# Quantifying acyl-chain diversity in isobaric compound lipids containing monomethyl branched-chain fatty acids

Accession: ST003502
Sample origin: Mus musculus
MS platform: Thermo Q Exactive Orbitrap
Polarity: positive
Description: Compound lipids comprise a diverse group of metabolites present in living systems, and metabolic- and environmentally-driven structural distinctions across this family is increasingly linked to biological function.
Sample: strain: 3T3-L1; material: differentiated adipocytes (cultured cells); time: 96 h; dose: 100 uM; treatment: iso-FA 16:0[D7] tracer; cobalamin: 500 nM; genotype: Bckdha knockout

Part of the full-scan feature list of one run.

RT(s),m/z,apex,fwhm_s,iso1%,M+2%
1616,1751.5971,3.5e5,6,114,85
1617,932.8591,3.3e6,11,57,-
1617,584.5622,1.8e6,9,44,-
1617,974.9102,1.8e6,8,69,23
1617,960.8942,1.5e6,8,73,-
1617,946.8782,1.3e6,7,59,-
1617,925.7614,9.1e5,9,63,28
1617,846.7904,5.6e5,6,49,-
1617,829.7972,2.5e6,5,66,-
1617,857.8293,2.2e6,5,-,-
1617,846.7538,1.8e6,5,56,-
1617,831.8115,1.7e6,5,46,-
1617,827.7819,1.7e6,5,50,-
1617,818.7226,1.5e6,5,57,-
1617,794.7224,1.5e6,5,41,-
1617,855.8138,1.5e6,5,62,-
1617,877.8042,1.3e6,5,-,-
1617,874.7849,1.0e6,5,63,-
1617,796.7373,8.8e5,6,-,-
1617,792.7067,8.7e5,5,68,-
1617,836.8411,6.6e5,4,53,-
1617,838.8560,6.5e5,5,51,-
1617,801.7661,6.2e5,6,-,-
1617,836.7687,5.5e5,11,-,-
1617,834.7527,5.0e5,4,47,-
1617,862.7855,4.0e5,8,79,-
1618,936.8369,4.0e5,9,59,-
1620,1770.5691,3.7e5,4,103,90
1621,605.5497,2.5e6,10,42,10
1621,857.8261,1.5e6,9,-,-
1621,1744.5555,1.0e6,6,106,80
1621,847.7576,7.7e5,3,-,-
1621,864.8730,3.9e5,9,-,-
1621,919.8451,3.6e5,12,-,-
1622,920.8621,3.4e6,8,66,-
1622,824.7681,2.3e6,8,58,-
1622,899.7451,2.0e6,8,63,23
1622,912.8349,8.7e5,10,51,28
1622,832.8167,5.4e5,7,-,-
1622,838.8554,4.1e5,10,-,-
1622,941.7290,4.0e5,8,66,49
1623,452.3212,9.6e5,3,23,-
1623,951.7565,3.5e5,7,53,-
1624,815.8186,3.1e6,7,54,17
1624,558.5467,2.8e6,8,34,7
1624,850.8939,2.6e6,8,54,-
1624,910.8215,1.4e6,6,65,-
1624,369.3508,5.1e5,9,29,-
1624,820.7746,4.1e5,6,47,-
1624,855.8496,3.2e5,6,63,-
1624,821.7416,1.7e6,9,-,-
1624,603.5341,1.3e6,10,39,-
1624,794.7221,1.1e6,5,-,-
1624,828.7856,7.9e5,5,-,-
1624,836.8421,5.3e5,5,-,-
1624,732.5522,4.1e5,7,-,-
1624,802.7699,3.4e5,12,-,-
1624,865.7614,3.3e5,10,58,-
1625,860.8057,3.0e6,10,66,-
1625,873.8601,1.4e6,8,67,18
1626,882.8328,1.5e6,13,38,-
1626,1718.5398,7.6e5,5,119,73
1626,549.5232,6.2e5,11,-,-
1627,886.8210,1.1e6,9,76,-
1628,894.8463,3.3e6,9,60,18
1628,873.7298,1.8e6,9,67,25
1628,919.8853,1.0e6,8,-,-
1628,1692.5238,9.4e5,6,112,79
1629,822.7909,9.5e5,9,50,13
1630,551.6115,2.6e6,9,38,8
1630,240.2682,7.4e5,20,-,-
1630,807.8515,5.4e5,8,73,16
1630,852.9091,4.5e5,8,65,-
1630,824.8784,3.2e6,8,59,15
1630,869.8654,2.6e6,10,63,-
1630,829.8343,7.6e5,10,46,-
1630,852.8699,3.5e5,7,-,-
1631,956.8630,7.6e5,31,74,-
1633,839.7465,1.1e6,8,56,17
1633,874.8212,5.9e5,8,60,-
1634,892.8318,2.8e6,9,60,-
1634,523.5079,7.7e5,7,41,-
1634,796.7750,6.2e5,6,63,16
1635,822.7538,2.9e6,3,53,-
1635,850.7830,2.5e6,3,59,-
1635,820.7385,2.2e6,3,52,-
1635,848.7687,2.1e6,3,62,-
1635,829.7973,1.3e6,4,-,-
1635,876.7992,1.2e6,4,62,-
1635,846.7544,9.7e5,3,60,-
1635,831.8113,8.7e5,3,54,17
1635,818.7236,7.3e5,3,61,-
1635,794.7229,7.2e5,3,-,-
1635,792.7071,4.9e5,3,-,-
1635,938.8528,4.3e5,12,65,29
1635,875.7871,4.1e5,3,-,-
1635,828.7861,3.9e5,8,-,-
1635,838.8557,3.6e5,3,-,-
1637,551.5030,3.4e6,17,37,10
1637,808.7750,3.2e6,7,56,16
